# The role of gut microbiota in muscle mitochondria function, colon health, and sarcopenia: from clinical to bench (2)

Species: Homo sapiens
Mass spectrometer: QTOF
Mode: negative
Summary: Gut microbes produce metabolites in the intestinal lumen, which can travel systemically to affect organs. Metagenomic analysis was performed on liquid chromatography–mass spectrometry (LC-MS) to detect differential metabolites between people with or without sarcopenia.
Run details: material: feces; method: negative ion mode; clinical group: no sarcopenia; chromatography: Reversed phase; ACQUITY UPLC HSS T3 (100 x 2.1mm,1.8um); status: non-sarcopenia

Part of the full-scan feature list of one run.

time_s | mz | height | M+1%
111 | 196.062 | 3.2e2 | -
112 | 225.087 | 5.2e2 | -
112 | 187.062 | 3.1e2 | -
112 | 187.108 | 1.3e3 | -
112 | 619.243 | 1.2e3 | 35
112 | 173.082 | 8.9e2 | -
112 | 241.081 | 6.7e2 | -
112 | 243.898 | 4.0e2 | -
112 | 679.263 | 3.4e2 | -
113 | 156.996 | 6.6e2 | -
113 | 981.016 | 3.9e2 | -
113 | 718.216 | 3.4e2 | -
113 | 259.129 | 1.1e3 | -
113 | 231.135 | 9.7e2 | -
113 | 189.858 | 3.5e2 | -
114 | 124.041 | 7.7e2 | -
114 | 291.988 | 4.8e2 | -
114 | 635.238 | 3.1e2 | -
114 | 279.135 | 3.9e2 | -
115 | 130.944 | 4.5e2 | -
115 | 595.140 | 3.6e2 | -
115 | 201.835 | 2.9e2 | -
116 | 210.124 | 1.2e3 | -
116 | 289.106 | 7.6e2 | -
116 | 288.155 | 5.9e2 | -
116 | 499.201 | 4.7e2 | -
116 | 393.893 | 3.1e2 | -
116 | 197.903 | 2.2e2 | -
117 | 396.126 | 3.7e2 | -
117 | 334.932 | 2.8e2 | -
117 | 173.045 | 6.8e2 | -
117 | 178.087 | 6.0e2 | -
117 | 201.889 | 4.5e2 | -
118 | 90.986 | 1.4e3 | -
118 | 875.314 | 7.7e2 | 37
118 | 315.166 | 4.0e2 | -
118 | 488.237 | 2.9e2 | -
118 | 219.079 | 2.5e2 | -
118 | 902.332 | 5.1e2 | -
118 | 214.879 | 2.7e2 | -
119 | 358.976 | 5.1e2 | -
119 | 302.136 | 3.4e2 | -
119 | 245.113 | 2.8e2 | -
120 | 389.155 | 5.7e2 | -
120 | 258.145 | 4.7e2 | -
120 | 937.306 | 3.7e2 | -
120 | 116.051 | 3.6e2 | -
120 | 1037.367 | 3.5e2 | -
120 | 555.160 | 5.0e2 | -
120 | 181.098 | 4.4e2 | -
120 | 840.340 | 3.7e2 | -
120 | 223.844 | 3.0e2 | -
121 | 520.187 | 1.3e3 | 24
121 | 457.191 | 6.8e2 | -
121 | 270.098 | 5.1e2 | -
121 | 387.926 | 4.2e2 | -
121 | 385.929 | 4.1e2 | -
121 | 302.087 | 3.7e2 | -
121 | 188.035 | 9.5e2 | -
121 | 168.887 | 8.9e2 | -
121 | 517.213 | 7.0e2 | -
121 | 255.899 | 4.9e2 | -
121 | 222.077 | 4.4e2 | -
121 | 375.017 | 4.2e2 | -
121 | 124.891 | 3.2e2 | -
122 | 238.072 | 4.5e2 | -
122 | 244.130 | 4.5e2 | -
122 | 97.961 | 3.2e2 | -
122 | 80.966 | 1.1e3 | -
122 | 272.072 | 1.0e3 | -
122 | 330.167 | 4.5e2 | -
122 | 227.002 | 3.3e2 | -
123 | 306.991 | 8.2e2 | -
123 | 281.099 | 6.1e2 | -
123 | 108.046 | 6.0e2 | -
123 | 88.041 | 4.9e2 | -
123 | 106.981 | 4.1e2 | -
123 | 273.063 | 3.8e2 | -
123 | 271.064 | 1.1e3 | -
123 | 342.967 | 1.1e3 | -
123 | 146.083 | 8.3e2 | -
123 | 176.015 | 7.9e2 | -
123 | 378.943 | 7.6e2 | -
123 | 380.941 | 7.1e2 | -
123 | 344.964 | 4.9e2 | -
123 | 81.954 | 3.1e2 | -
123 | 222.952 | 2.7e2 | -
124 | 308.989 | 4.0e2 | -
124 | 631.244 | 2.9e2 | -
125 | 223.842 | 4.3e2 | -
125 | 384.934 | 3.5e2 | -
125 | 251.102 | 5.0e2 | -
125 | 195.933 | 2.8e2 | -
126 | 232.975 | 3.6e2 | -
126 | 364.151 | 3.6e2 | -
126 | 243.893 | 3.2e2 | -
126 | 383.206 | 5.7e2 | -
126 | 97.960 | 2.8e2 | -
127 | 315.166 | 3.4e2 | -
127 | 239.056 | 5.2e2 | -
127 | 488.235 | 4.4e2 | -
127 | 258.146 | 3.1e2 | -
128 | 245.113 | 4.8e2 | -
128 | 227.102 | 2.9e2 | -
128 | 269.066 | 1.4e3 | -
128 | 305.043 | 6.7e2 | -
128 | 429.907 | 6.5e2 | -
128 | 431.904 | 5.0e2 | -
128 | 189.858 | 4.4e2 | -
128 | 937.305 | 3.9e2 | -
128 | 288.156 | 3.4e2 | -
129 | 203.056 | 1.1e3 | -
129 | 94.030 | 9.0e2 | -
129 | 839.337 | 7.6e2 | 46
129 | 252.088 | 5.2e2 | -
129 | 208.098 | 3.9e2 | -
129 | 387.187 | 4.0e2 | -
129 | 373.173 | 3.8e2 | -
130 | 236.056 | 7.5e2 | -
130 | 117.056 | 6.8e2 | -
130 | 278.114 | 4.8e2 | -
130 | 251.057 | 3.2e2 | -
130 | 713.261 | 1.0e3 | 34
130 | 211.084 | 3.6e2 | -
131 | 740.280 | 1.1e3 | 34
131 | 677.285 | 8.5e2 | -
131 | 316.151 | 5.6e2 | -
131 | 393.893 | 3.1e2 | -
131 | 775.253 | 6.3e2 | -
131 | 737.305 | 3.6e2 | -
132 | 257.139 | 6.3e2 | -
132 | 302.172 | 4.5e2 | -
132 | 346.161 | 8.1e2 | -
132 | 189.077 | 7.3e2 | -
133 | 124.891 | 3.1e2 | -
133 | 661.205 | 2.5e2 | -
133 | 162.807 | 2.3e2 | -
134 | 187.061 | 4.9e2 | -
134 | 289.140 | 4.4e2 | -
134 | 145.862 | 3.3e2 | -
135 | 186.023 | 1.0e3 | -
135 | 235.109 | 6.2e2 | -
135 | 233.102 | 4.4e2 | -
135 | 344.182 | 3.3e2 | -
135 | 286.176 | 4.4e2 | -
135 | 471.209 | 3.4e2 | -
135 | 201.024 | 3.3e2 | -
136 | 178.051 | 1.2e3 | -
136 | 251.030 | 5.2e2 | -
136 | 159.032 | 4.6e2 | -
136 | 130.943 | 4.4e2 | -
136 | 384.934 | 3.8e2 | -
136 | 125.025 | 3.7e2 | -
136 | 303.003 | 3.2e2 | -
136 | 162.056 | 8.5e2 | -
136 | 285.108 | 5.8e2 | -
136 | 332.182 | 3.4e2 | -
136 | 176.037 | 3.3e2 | -
137 | 257.162 | 9.1e2 | -
137 | 197.903 | 2.2e2 | -
138 | 241.107 | 8.0e2 | -
138 | 210.077 | 5.2e2 | -
138 | 124.041 | 1.0e3 | -
138 | 195.933 | 3.3e2 | -
139 | 86.062 | 4.5e2 | -
139 | 257.066 | 3.3e2 | -
139 | 453.198 | 4.3e2 | -
140 | 137.023 | 7.7e2 | -
140 | 406.135 | 5.4e2 | -
141 | 253.119 | 1.4e3 | -
141 | 173.081 | 3.2e2 | -
141 | 216.124 | 1.3e3 | -
141 | 388.171 | 4.4e2 | -
141 | 207.107 | 3.4e2 | -
142 | 293.113 | 6.1e2 | -
142 | 145.862 | 3.4e2 | -
142 | 715.261 | 3.3e2 | -
142 | 713.262 | 8.7e2 | -
142 | 117.056 | 6.6e2 | -
142 | 775.253 | 3.7e2 | -
142 | 287.160 | 3.6e2 | -
143 | 116.051 | 4.1e2 | -
143 | 232.975 | 2.7e2 | -
143 | 330.166 | 5.6e2 | -
144 | 331.117 | 5.1e2 | -
144 | 251.095 | 4.9e2 | -
144 | 423.177 | 2.9e2 | -
144 | 269.915 | 1.3e3 | -
144 | 307.889 | 9.0e2 | -
144 | 305.892 | 8.7e2 | -
144 | 271.912 | 8.1e2 | -
144 | 167.034 | 7.5e2 | -
144 | 255.936 | 5.1e2 | -
144 | 85.066 | 4.9e2 | -
145 | 211.072 | 8.7e2 | -
145 | 81.035 | 7.1e2 | -
145 | 257.932 | 4.2e2 | -
145 | 255.050 | 3.7e2 | -
146 | 200.030 | 1.2e3 | -
146 | 342.130 | 5.4e2 | -
